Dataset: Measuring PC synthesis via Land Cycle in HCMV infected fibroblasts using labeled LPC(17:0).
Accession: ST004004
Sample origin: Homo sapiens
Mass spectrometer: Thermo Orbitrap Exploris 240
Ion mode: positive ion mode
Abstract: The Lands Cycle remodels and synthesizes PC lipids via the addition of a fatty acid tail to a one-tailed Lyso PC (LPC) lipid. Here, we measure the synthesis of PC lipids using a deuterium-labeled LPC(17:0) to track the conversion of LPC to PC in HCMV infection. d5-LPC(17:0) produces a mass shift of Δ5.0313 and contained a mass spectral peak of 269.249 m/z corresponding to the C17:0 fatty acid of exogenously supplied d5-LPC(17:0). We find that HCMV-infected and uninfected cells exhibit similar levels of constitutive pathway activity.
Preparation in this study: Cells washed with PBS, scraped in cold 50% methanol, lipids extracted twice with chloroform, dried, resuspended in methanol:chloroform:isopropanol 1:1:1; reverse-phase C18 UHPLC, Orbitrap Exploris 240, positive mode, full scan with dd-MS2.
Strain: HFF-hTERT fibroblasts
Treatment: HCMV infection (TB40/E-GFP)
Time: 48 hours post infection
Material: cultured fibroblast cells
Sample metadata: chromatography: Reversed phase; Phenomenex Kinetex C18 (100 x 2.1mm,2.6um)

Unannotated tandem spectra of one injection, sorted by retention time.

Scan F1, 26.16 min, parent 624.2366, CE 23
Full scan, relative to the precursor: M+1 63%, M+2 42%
Mass | abundance
--- | ---
190.9945 | 8647
201.0698 | 9854
351.8665 | 9585
425.2065 | 10000
451.8213 | 8716
527.0446 | 8843
535.7522 | 9136

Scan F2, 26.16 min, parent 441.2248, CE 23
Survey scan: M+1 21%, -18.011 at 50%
Mass | abundance
--- | ---
88.9783 | 575
110.8646 | 338
136.1634 | 394
308.3698 | 327
441.2245 | 10000

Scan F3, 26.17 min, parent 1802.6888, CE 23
Mass | abundance
--- | ---
184.9960 | 3020
203.0849 | 10000
241.2285 | 2524
251.2976 | 2561
447.2944 | 3472
593.6882 | 2837
1003.2126 | 2878
1031.0720 | 3044
1044.1359 | 3162
1102.9845 | 2822
1215.7477 | 3220
1233.2628 | 2749
1322.1156 | 3928
1482.3323 | 3445

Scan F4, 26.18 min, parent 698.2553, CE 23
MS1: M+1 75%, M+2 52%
Mass | abundance
--- | ---
106.0233 | 3171
132.0182 | 3789
164.8273 | 3530
221.0849 | 4846
239.0936 | 4854
285.2412 | 3984
295.1032 | 10000
332.7965 | 3572
354.1032 | 3518
369.1220 | 6128
465.0709 | 3826

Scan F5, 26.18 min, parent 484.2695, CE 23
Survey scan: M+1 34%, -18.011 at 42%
Mass | abundance
--- | ---
143.8906 | 3218
146.9894 | 3552
307.8696 | 3198
336.8438 | 3535
484.2754 | 10000

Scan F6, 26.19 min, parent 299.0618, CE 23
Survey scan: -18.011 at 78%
Mass | abundance
--- | ---
79.9222 | 8004
156.1010 | 10000
205.1791 | 9930
272.1147 | 9397

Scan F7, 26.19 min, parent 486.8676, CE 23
Mass | abundance
--- | ---
85.8902 | 9204
87.8784 | 7842
92.0909 | 7964
117.9187 | 8638
121.0308 | 8999
271.0114 | 10000

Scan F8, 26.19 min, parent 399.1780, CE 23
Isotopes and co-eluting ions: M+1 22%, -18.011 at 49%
Mass | abundance
--- | ---
80.9713 | 233
82.9471 | 213
342.2926 | 229
399.1775 | 10000

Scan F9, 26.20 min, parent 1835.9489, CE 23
Mass | abundance
--- | ---
184.5947 | 8486
211.0926 | 8379
447.7908 | 9800
519.8845 | 9155
880.1703 | 9263
1680.1837 | 10000

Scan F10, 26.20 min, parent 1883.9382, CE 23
Mass | abundance
--- | ---
165.5599 | 8018
196.8584 | 7432
261.6337 | 10000
365.8098 | 8877
389.0447 | 8198
405.8143 | 8457
465.2242 | 9131
673.3316 | 9971
680.4001 | 9380
742.8856 | 9316
909.1620 | 9155

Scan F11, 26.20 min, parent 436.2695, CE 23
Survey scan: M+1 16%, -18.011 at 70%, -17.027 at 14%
Mass | abundance
--- | ---
69.9669 | 9829
213.8614 | 9370
342.0155 | 9946
399.4197 | 10000

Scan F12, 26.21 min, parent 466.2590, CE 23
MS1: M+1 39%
Mass | abundance
--- | ---
157.9711 | 8555
316.7090 | 10000
357.9391 | 9058
447.3119 | 9194

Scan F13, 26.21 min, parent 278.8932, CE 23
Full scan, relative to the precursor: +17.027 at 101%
Mass | abundance
--- | ---
130.9185 | 7944
182.9064 | 10000

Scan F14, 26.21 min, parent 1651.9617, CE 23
Mass | abundance
--- | ---
278.0265 | 7964
355.1222 | 9243
551.5791 | 8896
661.6605 | 9463
674.0120 | 10000

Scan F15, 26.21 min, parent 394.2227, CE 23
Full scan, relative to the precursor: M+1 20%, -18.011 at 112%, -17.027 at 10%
Mass | abundance
--- | ---
92.1107 | 10000
95.6462 | 9466
95.7389 | 8947
102.0452 | 9150
168.5741 | 9932

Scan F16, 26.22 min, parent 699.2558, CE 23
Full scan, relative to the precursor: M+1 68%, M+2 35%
Mass | abundance
--- | ---
74.0130 | 5610
80.9479 | 10000
144.0853 | 6382
212.1456 | 7485
305.6652 | 7739
325.2875 | 6333
338.9171 | 7793
570.4904 | 7280

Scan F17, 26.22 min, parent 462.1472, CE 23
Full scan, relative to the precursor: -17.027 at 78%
Mass | abundance
--- | ---
50.3116 | 10000
66.8626 | 8057
68.9591 | 7339
74.2103 | 7822
95.1769 | 7725
108.5162 | 9282
113.7685 | 9180
115.6752 | 8813
116.4468 | 8057
137.2687 | 8496
141.8364 | 7559

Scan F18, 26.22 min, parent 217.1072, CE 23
Mass | abundance
--- | ---
155.0706 | 3318
217.1068 | 10000

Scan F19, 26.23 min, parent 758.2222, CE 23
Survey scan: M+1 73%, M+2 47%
Mass | abundance
--- | ---
80.9480 | 473
149.0447 | 736
167.0554 | 728
221.0848 | 1294
225.0432 | 1244
239.0949 | 2114
276.1440 | 440
281.0505 | 2913
299.0619 | 10000
341.0182 | 989
344.1957 | 437
355.0699 | 3538
359.0279 | 3838
415.0364 | 3979
429.0887 | 6968
475.0040 | 654
503.1083 | 5127
758.2242 | 604

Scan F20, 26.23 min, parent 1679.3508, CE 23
Mass | abundance
--- | ---
166.1879 | 9194
171.0069 | 8013
190.7932 | 7207
202.1267 | 7285
306.0818 | 10000
324.8195 | 8208
743.2350 | 8159
864.3381 | 7808

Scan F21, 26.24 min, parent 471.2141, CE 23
Mass | abundance
--- | ---
98.0893 | 1740
103.8976 | 1874
220.0388 | 2021
412.2379 | 1887
471.2148 | 10000

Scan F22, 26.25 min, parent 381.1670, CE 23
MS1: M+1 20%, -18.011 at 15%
Mass | abundance
--- | ---
133.0085 | 676
167.1951 | 592
184.9302 | 570
280.1037 | 514
290.3476 | 499
381.1674 | 10000

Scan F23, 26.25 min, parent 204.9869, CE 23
Mass | abundance
--- | ---
47.0324 | 1055
63.9513 | 1116
88.9782 | 2307
91.9949 | 1038
201.1399 | 1145
204.9868 | 10000

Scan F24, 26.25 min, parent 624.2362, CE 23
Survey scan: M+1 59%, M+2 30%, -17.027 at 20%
Mass | abundance
--- | ---
75.0242 | 7231
88.9112 | 7432
94.1032 | 8467
136.8897 | 6338
202.0656 | 10000
335.1238 | 6650

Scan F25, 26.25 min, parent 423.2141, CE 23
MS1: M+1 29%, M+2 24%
Mass | abundance
--- | ---
244.0329 | 7334
264.8459 | 10000
282.0816 | 8765
294.8515 | 7817
323.8264 | 7451
347.7651 | 7251

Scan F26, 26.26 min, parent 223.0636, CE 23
Mass | abundance
--- | ---
55.6575 | 973
58.8169 | 981
77.1499 | 1011
82.8678 | 868
90.6320 | 1015
103.2382 | 986
148.6451 | 1093
223.0630 | 10000

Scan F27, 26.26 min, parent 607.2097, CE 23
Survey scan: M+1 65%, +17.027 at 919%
Mass | abundance
--- | ---
88.9785 | 9014
123.1670 | 8330
124.5608 | 10000
352.0759 | 8872

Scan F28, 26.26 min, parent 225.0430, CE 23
Mass | abundance
--- | ---
55.0258 | 2357
65.0387 | 2300
121.0280 | 2183
203.8288 | 2715
225.0431 | 10000

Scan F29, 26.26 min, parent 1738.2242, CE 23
Mass | abundance
--- | ---
156.3353 | 5649
164.0412 | 5356
202.0887 | 10000
210.4314 | 6323
220.1883 | 6006
394.5516 | 5762
399.1827 | 6729
412.4328 | 6138
428.9117 | 6499
452.3856 | 6035
538.9832 | 6074
774.1450 | 6597
1204.3744 | 5854
1342.8815 | 6304
1492.0087 | 6396

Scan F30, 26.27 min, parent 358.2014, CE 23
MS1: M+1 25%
Mass | abundance
--- | ---
50.3613 | 8102
54.4560 | 8053
56.5209 | 8296
58.6905 | 10000
60.4493 | 7888
65.7097 | 8417
77.4109 | 7633
84.3060 | 8009
86.3646 | 7496
91.2961 | 9144
109.7171 | 8057
125.4596 | 8514
141.6737 | 9580

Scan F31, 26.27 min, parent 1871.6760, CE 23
Mass | abundance
--- | ---
274.8750 | 8848
315.7360 | 7993
426.2844 | 8032
768.1422 | 8193
813.4879 | 10000
991.4484 | 8086
1025.1318 | 8672
1109.3076 | 8594

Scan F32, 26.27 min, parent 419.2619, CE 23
Mass | abundance
--- | ---
57.0004 | 8799
58.9430 | 8086
88.9781 | 9043
118.9389 | 9507
148.9756 | 8594
199.9895 | 8652
280.8963 | 10000
417.7033 | 8877

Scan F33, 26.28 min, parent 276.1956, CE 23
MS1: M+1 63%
Mass | abundance
--- | ---
62.1385 | 4675
67.3074 | 5664
122.4961 | 5513
125.3585 | 5000
232.5533 | 5103
234.1853 | 6416
276.1953 | 10000

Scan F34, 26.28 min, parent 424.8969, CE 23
Mass | abundance
--- | ---
84.9093 | 7952
149.1482 | 7991
241.2399 | 9758
346.7455 | 10000

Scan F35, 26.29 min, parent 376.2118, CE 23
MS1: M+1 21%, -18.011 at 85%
Mass | abundance
--- | ---
92.0303 | 10000
93.1044 | 9077
161.9440 | 8633
197.9758 | 7983
208.9422 | 8154
337.1108 | 9741

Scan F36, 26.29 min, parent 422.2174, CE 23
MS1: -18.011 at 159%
Mass | abundance
--- | ---
57.2634 | 8335
58.7890 | 8320
63.8466 | 9648
81.1683 | 9141
89.0514 | 9810
175.5574 | 8691
213.3757 | 9385
214.0881 | 9990
246.5627 | 10000

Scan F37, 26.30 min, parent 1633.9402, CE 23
Mass | abundance
--- | ---
212.1983 | 8174
269.7147 | 10000
274.9284 | 8975
475.1885 | 8550

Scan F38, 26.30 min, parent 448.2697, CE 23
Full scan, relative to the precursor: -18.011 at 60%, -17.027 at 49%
Mass | abundance
--- | ---
59.0718 | 1722
96.0607 | 1901
111.1487 | 2081
135.0809 | 1787
203.0851 | 10000
392.1111 | 2106
405.7819 | 2117

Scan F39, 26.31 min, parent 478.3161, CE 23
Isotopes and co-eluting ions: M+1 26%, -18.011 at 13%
Mass | abundance
--- | ---
52.2275 | 7524
56.3316 | 8286
61.3459 | 6855
65.9759 | 7314
96.6826 | 8213
97.6673 | 8394
126.8570 | 9092
157.3082 | 8262
188.3453 | 10000

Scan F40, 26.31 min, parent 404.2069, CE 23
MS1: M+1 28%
Mass | abundance
--- | ---
124.1426 | 6436
131.1284 | 5928
202.0656 | 10000
247.9971 | 5298
336.0031 | 7021

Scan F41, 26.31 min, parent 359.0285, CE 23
Mass | abundance
--- | ---
59.0374 | 8917
113.8660 | 9815
336.2271 | 9184
351.8252 | 10000

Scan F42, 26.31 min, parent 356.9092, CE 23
Mass | abundance
--- | ---
50.0707 | 8720
287.0064 | 10000

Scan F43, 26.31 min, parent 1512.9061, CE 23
Mass | abundance
--- | ---
184.8669 | 8618
218.9946 | 8735
262.6116 | 8770
321.8002 | 8062
351.3867 | 8770
487.5711 | 8755
502.2214 | 7305
543.7903 | 7612
895.4974 | 9062
997.4526 | 8198
1043.7816 | 10000

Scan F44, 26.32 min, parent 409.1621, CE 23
Mass | abundance
--- | ---
52.0672 | 1821
65.8835 | 1749
77.0544 | 1682
78.0192 | 1860
129.9604 | 2020
297.1298 | 1980
339.7716 | 1666
409.1631 | 10000

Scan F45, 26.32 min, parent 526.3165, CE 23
Mass | abundance
--- | ---
75.9016 | 7856
77.9340 | 8159
84.0252 | 8677
100.9670 | 8013
169.7883 | 9351
196.1087 | 9116
218.7895 | 7905
313.7410 | 7642
417.1060 | 10000
420.4470 | 8345

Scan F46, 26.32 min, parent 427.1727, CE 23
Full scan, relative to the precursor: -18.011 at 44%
Mass | abundance
--- | ---
238.7780 | 1425
291.7314 | 1527
310.2440 | 1687
427.1749 | 10000

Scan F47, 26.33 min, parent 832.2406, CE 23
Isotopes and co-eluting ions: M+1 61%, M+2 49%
Mass | abundance
--- | ---
154.1339 | 675
170.8572 | 740
221.0844 | 1445
239.0954 | 2319
264.0543 | 853
281.0518 | 1088
299.0625 | 3411
355.0697 | 10000
415.0367 | 1362
427.7411 | 761
429.0887 | 1971
503.1074 | 1346
649.9464 | 961

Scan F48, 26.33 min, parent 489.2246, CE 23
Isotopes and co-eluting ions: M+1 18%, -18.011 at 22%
Mass | abundance
--- | ---
58.0582 | 462
98.0158 | 417
142.1154 | 534
172.0014 | 490
188.1088 | 474
284.1907 | 561
323.6549 | 453
405.0943 | 483
426.3047 | 499
489.2253 | 10000

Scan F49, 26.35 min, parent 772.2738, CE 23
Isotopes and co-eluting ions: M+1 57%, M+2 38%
Mass | abundance
--- | ---
108.0292 | 8032
151.0378 | 10000
236.0608 | 8726
243.0080 | 9458
396.3037 | 8145
397.0528 | 8281

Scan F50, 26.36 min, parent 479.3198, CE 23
Mass | abundance
--- | ---
69.8789 | 7456
86.4156 | 7227
147.2670 | 7148
167.5199 | 7744
174.8701 | 7627
471.0759 | 10000

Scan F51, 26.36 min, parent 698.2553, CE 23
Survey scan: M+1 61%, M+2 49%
Mass | abundance
--- | ---
81.0509 | 3943
106.8445 | 5156
178.1239 | 4702
202.0657 | 7466
221.0843 | 8262
239.0951 | 10000
254.2723 | 4709
295.1035 | 7148
314.3665 | 4446
332.8001 | 4551
369.1231 | 8809
381.3658 | 4431
429.8681 | 3992
508.2156 | 4553

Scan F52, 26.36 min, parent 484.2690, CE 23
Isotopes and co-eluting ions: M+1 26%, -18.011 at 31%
Mass | abundance
--- | ---
52.4200 | 2367
56.9677 | 2522
66.8621 | 2456
120.7630 | 2452
274.6400 | 2598
302.8623 | 2385
484.2753 | 10000

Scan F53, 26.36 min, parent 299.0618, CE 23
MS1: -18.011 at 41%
Mass | abundance
--- | ---
73.0407 | 5453
225.1278 | 10000
292.3347 | 5091
299.0613 | 8145

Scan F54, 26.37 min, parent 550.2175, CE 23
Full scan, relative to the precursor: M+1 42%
Mass | abundance
--- | ---
78.9257 | 8193
79.3492 | 8647
110.6825 | 10000
113.8275 | 7998
147.1924 | 8877
184.5826 | 9697
241.2380 | 9771
259.3904 | 7749
281.5958 | 8179
316.4119 | 9165

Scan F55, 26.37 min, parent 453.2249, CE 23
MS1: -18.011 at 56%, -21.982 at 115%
Mass | abundance
--- | ---
84.1002 | 2050
135.0546 | 2146
147.1146 | 2061
336.2946 | 2043
453.2252 | 10000

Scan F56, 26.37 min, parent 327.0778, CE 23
Mass | abundance
--- | ---
62.0660 | 1744
84.9675 | 1580
265.0944 | 1875
327.0792 | 10000

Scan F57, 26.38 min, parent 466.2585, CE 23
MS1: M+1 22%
Mass | abundance
--- | ---
65.9935 | 8955
73.8878 | 8442
117.1554 | 10000
218.9715 | 8667
375.8588 | 8530
394.4431 | 9487

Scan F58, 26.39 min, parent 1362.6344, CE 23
Mass | abundance
--- | ---
185.8785 | 4749
202.0888 | 10000
244.2481 | 5098
330.3073 | 5293
649.8977 | 5952
1079.8939 | 6040
1336.4326 | 5459

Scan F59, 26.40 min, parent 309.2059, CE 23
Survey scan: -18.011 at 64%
Mass | abundance
--- | ---
88.9584 | 10000
109.9652 | 8140
176.9283 | 7988
199.2087 | 8247

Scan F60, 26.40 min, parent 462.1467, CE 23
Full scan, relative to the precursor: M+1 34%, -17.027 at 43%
Mass | abundance
--- | ---
106.9462 | 9082
108.9102 | 8765
239.7292 | 8169
270.2641 | 8408
282.9501 | 9019
351.9442 | 8418
407.0604 | 10000

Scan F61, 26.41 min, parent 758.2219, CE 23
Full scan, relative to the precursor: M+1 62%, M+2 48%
Mass | abundance
--- | ---
107.9670 | 522
149.0452 | 1487
167.0561 | 870
221.0848 | 1196
225.0433 | 1427
239.0952 | 2430
281.0506 | 3691
295.1029 | 1011
299.0617 | 10000
341.0187 | 1007
344.9770 | 452
355.0700 | 4592
359.0279 | 3140
415.0372 | 4390
429.0879 | 6519
503.1072 | 6104
604.9738 | 447
758.2180 | 535

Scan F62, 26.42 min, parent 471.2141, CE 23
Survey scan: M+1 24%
Mass | abundance
--- | ---
88.9780 | 1113
99.9130 | 765
113.1356 | 827
151.1416 | 793
363.9443 | 909
471.2140 | 10000

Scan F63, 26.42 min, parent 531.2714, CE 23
Mass | abundance
--- | ---
201.0494 | 989
234.7819 | 1014
264.9654 | 967
531.2717 | 10000

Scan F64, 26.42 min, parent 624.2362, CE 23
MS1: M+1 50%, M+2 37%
Mass | abundance
--- | ---
96.8696 | 5771
101.8585 | 5312
164.9694 | 6206
177.1308 | 6567
187.9777 | 7334
295.1024 | 10000
332.9617 | 6113
425.4121 | 6265
493.5446 | 6284
504.5753 | 5874

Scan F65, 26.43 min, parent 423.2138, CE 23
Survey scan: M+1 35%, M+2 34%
Mass | abundance
--- | ---
123.0677 | 319
202.0657 | 457
377.8521 | 337
409.8457 | 344
423.2140 | 10000

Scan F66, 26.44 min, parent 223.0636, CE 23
Mass | abundance
--- | ---
76.8735 | 1268
77.0031 | 1078
125.8796 | 1207
133.0928 | 1084
185.0761 | 1069
216.1414 | 1071
223.0637 | 10000

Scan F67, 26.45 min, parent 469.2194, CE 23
Mass | abundance
--- | ---
127.1575 | 1088
148.0263 | 970
194.1003 | 975
202.0657 | 1876
261.0686 | 933
315.8293 | 923
368.8621 | 1015
469.2198 | 10000

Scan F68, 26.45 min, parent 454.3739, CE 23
Mass | abundance
--- | ---
180.1829 | 9305
242.7704 | 9817
375.0678 | 10000

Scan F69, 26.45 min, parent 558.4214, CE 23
Mass | abundance
--- | ---
78.9775 | 6948
148.9200 | 7456
165.1701 | 9409
250.1909 | 8169
252.0746 | 7476
386.0588 | 8550
402.4600 | 8525
406.2418 | 8696
443.7366 | 8467
541.3963 | 10000

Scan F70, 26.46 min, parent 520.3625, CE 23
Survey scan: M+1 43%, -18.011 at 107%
Mass | abundance
--- | ---
67.9449 | 10000
98.8942 | 9058
354.7357 | 8936
359.1210 | 9756
374.7792 | 10000
429.8518 | 9019

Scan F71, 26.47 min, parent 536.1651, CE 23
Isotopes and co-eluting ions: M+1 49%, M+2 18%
Mass | abundance
--- | ---
64.0358 | 1776
113.1313 | 1871
193.9945 | 1863
201.0722 | 1919
207.8710 | 1958
231.0504 | 2450
249.0276 | 2236
281.0516 | 3721
299.0612 | 10000
338.8637 | 2169
340.1229 | 2443
415.0335 | 2396
473.3628 | 2399
503.1053 | 2800

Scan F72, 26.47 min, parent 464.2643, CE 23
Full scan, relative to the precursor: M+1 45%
Mass | abundance
--- | ---
53.4205 | 10000
56.2678 | 7690
86.7655 | 8159
109.2987 | 8403
125.6587 | 8130
138.1757 | 6982
146.7202 | 8018

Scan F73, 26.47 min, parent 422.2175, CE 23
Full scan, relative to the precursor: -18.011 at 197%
Mass | abundance
--- | ---
53.0594 | 8433
59.5241 | 8179
63.2080 | 8491
68.2928 | 10000
70.0306 | 7563
71.9629 | 8423
75.2445 | 7686
106.1702 | 7959
111.5183 | 7617
112.5903 | 8345
123.1907 | 8765
204.3942 | 8911

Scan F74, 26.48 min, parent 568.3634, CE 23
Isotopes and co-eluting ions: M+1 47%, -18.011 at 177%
Mass | abundance
--- | ---
150.8575 | 10000
160.1801 | 6782
272.1084 | 6938
451.0379 | 7319
545.3090 | 7334
